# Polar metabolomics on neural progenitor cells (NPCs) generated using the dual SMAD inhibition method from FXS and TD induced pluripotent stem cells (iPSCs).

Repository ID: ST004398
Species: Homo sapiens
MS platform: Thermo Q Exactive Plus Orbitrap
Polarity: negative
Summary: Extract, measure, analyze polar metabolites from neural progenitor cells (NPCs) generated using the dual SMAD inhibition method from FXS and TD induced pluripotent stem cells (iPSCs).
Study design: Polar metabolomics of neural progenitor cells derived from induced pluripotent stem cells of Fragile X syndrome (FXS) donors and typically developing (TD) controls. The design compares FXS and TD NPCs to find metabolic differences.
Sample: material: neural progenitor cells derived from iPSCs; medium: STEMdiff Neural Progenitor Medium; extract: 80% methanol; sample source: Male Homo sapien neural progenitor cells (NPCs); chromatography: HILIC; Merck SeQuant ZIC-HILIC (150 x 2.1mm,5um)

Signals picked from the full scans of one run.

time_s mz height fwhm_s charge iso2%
498 393.048 3.1e5 10 - -
498 371.083 5.6e5 10 1 -
499 196.053 3.7e5 10 - -
499 385.062 3.2e5 15 - -
499 134.864 2.6e5 13 - -
501 158.035 7.6e5 35 - -
501 243.100 7.4e5 9 - -
501 337.078 4.4e5 7 - -
501 209.030 4.3e5 27 - -
501 240.089 4.3e5 16 - -
501 192.077 4.0e5 11 - -
501 341.109 3.7e5 11 1 -
501 197.082 3.3e5 8 - -
501 181.072 3.0e5 14 - -
501 160.070 2.9e5 8 - -
501 234.099 2.6e5 15 - -
501 214.109 2.4e5 7 - -
501 281.115 2.0e5 14 - -
501 233.067 1.9e5 13 - -
501 227.093 1.9e5 11 - -
501 74.992 1.7e5 11 - -
501 298.106 1.7e5 13 - -
501 244.120 1.6e5 20 - -
501 233.104 1.6e5 4 - -
501 271.131 1.6e5 8 - -
501 283.095 1.6e5 11 - -
501 260.079 1.5e5 13 - -
501 260.115 1.5e5 11 - -
501 225.077 1.4e5 10 - -
501 526.073 1.6e5 7 - -
501 345.063 1.5e5 8 - -
502 113.034 1.3e6 17 - -
502 152.045 1.0e6 17 - -
502 108.055 1.0e6 18 - -
502 119.060 7.8e5 38 - -
502 104.024 5.4e5 16 - -
502 168.040 5.0e5 8 - -
502 84.019 4.4e5 17 - -
502 109.003 4.3e5 10 - -
502 190.061 4.1e5 14 - -
502 219.088 3.8e5 35 - -
502 155.045 3.6e5 7 - -
502 188.093 3.6e5 23 - -
502 126.030 3.6e5 32 - -
502 182.046 3.5e5 18 - -
502 299.097 3.4e5 7 - -
502 135.038 3.2e5 10 - -
502 471.105 3.2e5 10 - -
502 84.027 3.1e5 14 - -
502 329.062 3.0e5 16 - -
502 194.056 3.0e5 10 - -
502 141.066 2.9e5 44 - -
502 108.044 2.8e5 25 - -
502 99.055 2.8e5 34 - -
502 90.026 2.2e5 21 - -
502 504.092 2.2e5 7 - -
502 193.035 2.2e5 21 - -
502 141.020 2.1e5 10 - -
502 126.055 1.9e5 7 - -
502 353.073 1.7e5 8 - -
502 236.078 1.5e5 11 - -
504 356.976 6.4e5 8 1 -
504 159.030 5.8e5 37 - -
504 144.065 4.4e5 11 - -
504 364.089 4.2e5 7 1 -
504 412.032 3.1e5 11 - -
504 136.014 3.0e5 13 - -
504 129.029 2.8e5 8 - -
504 137.071 2.8e5 14 - -
504 156.040 2.6e5 13 - -
504 221.067 2.5e5 8 - -
504 178.072 2.4e5 7 - -
504 168.077 2.2e5 7 - -
504 496.110 1.9e5 8 - -
504 355.979 1.8e5 8 - -
504 166.025 1.7e5 7 - -
504 299.025 1.5e5 14 - -
504 474.115 1.9e5 10 1 -
504 431.091 1.8e5 14 - -
505 231.062 1.3e6 7 1 -
505 265.019 2.6e5 8 - -
505 302.100 2.1e5 7 - -
506 170.046 4.0e5 16 - -
506 124.039 2.2e5 20 - -
506 637.142 2.1e5 11 - -
506 163.069 1.9e5 11 - -
506 182.963 1.7e5 7 - -
506 377.002 1.6e5 10 - -
507 350.040 1.7e5 10 - -
508 204.051 7.1e5 10 - -
508 488.028 3.7e5 9 1 -
508 241.120 1.8e5 14 - -
508 91.039 1.7e5 6 - -
508 657.124 5.4e5 10 1 -
508 651.114 2.4e5 10 - -
509 152.533 1.2e6 11 - -
509 306.058 9.3e5 11 - -
509 90.970 1.8e5 13 - -
509 306.042 1.6e5 4 - -
509 94.036 1.6e5 7 - -
510 288.066 5.1e5 11 1 -
510 410.050 3.1e5 11 - -
510 328.046 2.1e5 8 - -
510 487.031 1.7e5 8 - -
510 228.099 1.6e5 14 - -
511 338.066 9.0e5 10 - -
511 304.061 4.1e5 10 - -
511 76.519 2.7e5 10 - -
511 361.119 2.6e5 6 - -
511 498.104 2.6e5 11 1 -
511 100.984 2.2e5 20 - -
511 243.062 2.6e5 11 - -
511 295.093 2.0e5 13 - -
512 135.055 1.1e6 45 - -
512 134.071 9.1e5 21 - -
512 133.059 7.9e5 47 - -
512 174.066 7.8e5 27 - -
512 76.003 7.3e5 6 - -
512 89.013 7.2e5 37 - -
512 196.062 7.2e5 35 - -
512 115.014 6.4e5 16 - -
512 135.066 6.4e5 27 - -
512 151.061 6.0e5 10 - -
512 177.041 5.7e5 14 - -
512 98.035 5.5e5 17 - -
512 149.034 4.7e5 16 - -
512 97.003 4.6e5 16 - -
512 149.054 4.4e5 14 - -
512 100.003 4.2e5 16 - -
512 118.003 4.0e5 14 - -
512 153.029 3.9e5 31 - -
512 94.040 3.9e5 16 - -
512 76.987 3.8e5 4 - -
512 218.104 3.6e5 34 - -
512 117.044 3.6e5 16 - -
512 141.029 3.6e5 20 - -
512 220.083 3.1e5 9 - -
512 197.083 2.9e5 10 - -
512 254.078 2.8e5 11 - -
512 178.072 2.7e5 7 - -
512 207.051 2.7e5 7 - -
512 121.059 2.7e5 14 - -
512 119.035 2.6e5 11 - -
512 153.066 2.6e5 24 - -
512 125.071 2.5e5 16 - -
512 186.066 2.4e5 16 - -
512 96.044 2.4e5 6 - -
512 199.170 2.3e5 20 - -
512 344.032 1.9e5 16 - -
512 195.067 1.7e5 6 - -
512 199.097 1.6e5 7 - -
512 256.095 1.5e5 9 - -
512 459.086 4.6e5 6 - -
512 354.061 2.8e5 6 - -
513 167.996 3.9e5 7 - -
513 230.068 3.5e5 10 - -
513 145.013 3.4e5 18 - -
513 107.049 3.3e5 102 - -
513 143.045 2.6e5 16 - -
513 305.045 1.7e5 7 - -
513 248.115 1.5e5 4 - -
513 339.070 1.4e5 7 - -
514 382.100 3.4e5 8 1 -
514 481.069 2.0e5 8 - -
514 475.098 2.0e5 6 1 -
514 497.095 1.8e5 7 - -
515 129.037 9.5e5 18 - -
515 521.132 4.5e5 5 1 -
515 147.042 4.2e5 13 - -
515 153.997 2.6e5 7 - -
515 205.159 2.4e5 20 - -
515 321.037 1.9e5 6 - -
515 350.073 1.9e5 8 - -
515 511.125 2.1e5 7 - -
515 315.069 1.8e5 7 - -
515 543.115 1.5e5 6 - -
515 337.063 1.5e5 6 - -
516 168.027 8.3e5 10 - -
516 243.100 6.0e5 4 1 9
516 237.089 5.5e5 4 1 -
516 227.105 3.8e5 10 - -
516 257.115 3.5e5 4 - -
516 245.079 2.7e5 4 - -
516 279.100 2.6e5 4 - -
516 254.104 2.4e5 4 - -
516 270.111 2.1e5 12 - -
516 229.073 2.0e5 4 - -
516 266.116 2.0e5 10 - -
516 256.084 2.0e5 10 - -
516 240.100 1.8e5 21 - -
516 287.090 1.7e5 4 - -
516 280.095 1.6e5 21 - -
516 300.121 1.6e5 6 - -
516 286.106 1.4e5 8 - -
517 315.081 1.2e6 6 1 -
517 225.089 7.2e5 10 - -
517 255.100 4.9e5 4 1 -
517 229.084 4.3e5 4 - -
517 241.084 4.1e5 11 - -
517 242.104 4.1e5 4 - -
517 239.105 3.8e5 10 - -
517 226.073 3.8e5 11 - -
517 232.084 3.7e5 10 - -
517 240.089 3.3e5 10 - -
517 252.100 3.0e5 15 - -
517 489.142 3.0e5 7 - -
517 269.116 2.9e5 24 - -
517 221.067 2.2e5 4 - -
517 222.078 2.1e5 21 - -
517 285.110 2.1e5 4 - -
517 268.095 2.0e5 13 - -
517 282.111 1.9e5 17 - -
517 294.111 1.6e5 12 - -
517 383.084 1.5e5 7 - -
518 134.046 4.2e5 13 - -
518 343.076 3.7e5 7 1 -
518 72.008 2.5e5 37 - -
518 164.071 2.3e5 8 - -
518 226.084 2.1e5 4 - -
518 148.070 2.0e5 7 - -
518 236.094 1.6e5 4 - -
518 221.104 1.6e5 13 - -
518 250.093 1.5e5 13 - -
518 280.132 1.4e5 7 - -
518 238.109 1.4e5 4 - -
519 174.016 1.1e6 6 - -
519 174.113 6.8e5 14 - -
519 329.112 1.3e6 8 - -
519 371.071 1.8e5 10 - -
521 228.089 9.6e5 3 - -
521 175.162 4.3e5 11 - -
521 267.100 4.1e5 3 1 -
521 172.928 4.1e5 14 - -
521 227.068 3.7e5 7 - -
521 164.065 3.5e5 37 - -
521 246.099 3.4e5 12 - -
521 223.073 2.5e5 21 - -
521 226.109 2.5e5 7 - -
521 265.084 2.3e5 4 - -
521 283.095 2.1e5 8 - -
521 143.070 2.0e5 15 - -
521 273.111 2.0e5 15 - -
521 260.115 2.0e5 7 - -
521 281.115 1.9e5 14 - -
521 351.094 1.7e5 10 - -
521 235.083 1.7e5 8 - -
521 284.126 1.6e5 11 - -
521 301.105 1.5e5 4 - -
521 695.244 1.8e5 9 - -
522 218.035 6.4e5 11 - -
522 97.106 2.3e5 13 - -
522 100.984 1.8e5 6 - -
522 185.111 1.7e5 13 - -
522 122.043 1.4e5 6 - -
522 330.115 1.4e5 8 - -
523 138.066 1.3e6 21 - -
523 134.046 8.6e5 16 - -
523 146.054 5.7e5 14 - -
523 76.003 4.5e5 6 - -
523 397.114 4.2e5 11 - -
523 115.050 3.4e5 92 - -
523 126.030 3.3e5 20 - -
523 357.107 3.1e5 7 - -
523 99.055 2.6e5 6 - -
523 112.003 2.2e5 8 - -
523 186.041 2.2e5 8 - -
523 164.057 2.2e5 13 - -
523 187.098 2.2e5 16 - -
523 167.035 2.1e5 11 - -
523 249.089 2.0e5 18 - -
523 160.070 2.0e5 6 - -
523 242.068 1.9e5 10 - -
523 242.080 1.7e5 7 - -
523 324.122 1.5e5 4 - -
523 245.056 1.5e5 7 - -
523 260.079 1.4e5 4 - -
524 243.075 3.2e5 11 1 -
524 445.091 1.7e5 14 1 -
525 146.035 1.1e6 14 - -
525 548.191 7.2e5 12 1 4
525 427.125 6.3e5 9 1 -
525 84.019 4.9e5 10 - -
525 100.003 4.6e5 14 - -
525 246.063 4.1e5 8 - -
525 79.029 3.9e5 11 - -
525 149.054 3.6e5 20 - -
525 216.052 3.5e5 21 - -
525 181.072 3.3e5 8 - -
525 98.972 3.2e5 10 - -
525 137.054 3.2e5 13 - -
525 155.045 2.9e5 16 - -
525 136.014 2.9e5 10 - -
525 226.048 2.8e5 10 - -
525 84.044 2.7e5 14 - -
525 248.079 2.3e5 6 - -
525 119.035 2.1e5 7 - -
525 96.044 2.0e5 17 - -
525 234.063 1.9e5 4 - -
525 252.089 1.8e5 4 - -
525 287.101 1.8e5 10 - -
526 245.062 1.1e6 13 - -
526 228.064 9.9e5 11 1 -
526 129.091 5.1e5 102 - -
526 80.964 4.5e5 7 - -
526 199.170 3.4e5 38 - -
526 123.992 3.1e5 10 - -
526 365.124 2.4e5 10 - -
526 731.256 2.4e5 6 - -
526 306.052 2.2e5 11 - -
528 174.087 1.9e5 13 - -
528 101.034 1.6e5 7 - -
528 192.088 1.5e5 10 - -
529 300.049 7.7e5 12 1 -
529 117.019 4.6e5 8 - -
529 115.014 4.2e5 8 - -
529 215.093 3.6e5 13 - -
529 176.057 3.4e5 11 - -
529 148.062 3.4e5 16 - -
529 95.060 3.2e5 62 - -
529 172.070 2.9e5 16 - -
529 94.040 2.6e5 8 - -
529 170.046 2.5e5 8 - -
529 212.057 2.4e5 10 - -
529 180.040 2.3e5 10 - -
529 206.068 2.2e5 8 - -
529 139.014 2.2e5 8 - -
529 192.077 2.1e5 10 - -
529 296.127 2.1e5 4 - -
529 167.056 2.0e5 8 - -
529 214.109 1.9e5 10 - -
529 144.019 1.9e5 8 - -
529 245.115 1.9e5 4 - -
529 176.065 1.8e5 7 - -
529 131.060 1.6e5 8 - -
529 96.965 1.6e5 6 - -
529 178.072 1.6e5 14 - -
529 681.229 1.6e5 8 - -
529 266.080 1.5e5 4 - -
529 227.093 1.5e5 17 - -
529 199.098 1.4e5 6 - -
530 201.089 2.8e5 8 - -
530 133.026 2.7e5 7 - -
530 137.071 2.5e5 18 - -
530 187.073 2.4e5 10 - -
530 158.054 2.4e5 16 - -
530 207.088 2.4e5 8 - -
530 106.043 2.0e5 6 - -
530 217.083 1.8e5 10 - -
530 197.057 1.6e5 11 - -
532 171.138 3.0e5 64 - -
532 315.096 2.5e5 10 1 -
532 215.068 2.0e5 10 - -
532 186.066 1.9e5 6 - -
532 287.050 4.2e5 6 1 -
532 520.145 2.1e5 10 1 -
533 154.011 3.4e5 11 - -
533 337.078 2.7e5 10 1 -
533 197.082 2.4e5 8 - -
533 103.998 1.5e5 37 - -
533 85.039 1.4e5 18 - -
535 76.969 1.1e6 420 - -
535 171.005 8.7e5 10 - -
535 123.066 1.9e5 11 - -
535 449.107 1.6e5 15 - -
536 334.126 5.3e5 10 1 -
536 173.008 3.3e5 10 - -
536 308.099 1.9e5 8 - -
537 90.970 2.3e5 44 - -
537 176.027 1.8e5 17 - -
537 185.111 1.6e5 28 - -
539 80.964 5.6e5 28 - -
539 236.077 1.8e5 11 - -
539 118.050 1.5e5 34 - -
539 119.034 1.5e5 13 - -
539 304.061 1.4e5 7 - -
539 576.161 1.8e5 9 1 -
539 468.129 1.4e5 7 1 -
540 259.022 6.7e5 9 1 -
540 415.077 2.4e5 10 1 -
542 190.017 9.0e5 17 - -
542 487.100 5.4e5 9 1 -
542 393.095 3.5e5 10 1 -
542 191.996 2.6e5 10 - -
542 288.006 2.1e5 9 - -
542 182.963 1.6e5 33 - -
542 231.998 1.5e5 11 - -
542 261.038 1.5e5 9 - -
543 192.017 5.3e5 10 - -
543 113.023 2.7e5 26 - -
543 120.980 2.3e5 10 - -
543 106.043 1.9e5 13 - -
543 149.082 1.8e5 27 - -
543 167.045 1.6e5 6 - -
543 127.014 1.5e5 11 - -
543 106.043 1.5e5 10 - -
543 232.010 5.7e5 12 - -
543 606.094 4.2e5 4 - -
543 604.131 3.3e5 9 1 81
545 421.064 8.1e5 7 - -
545 189.041 2.8e5 10 - -
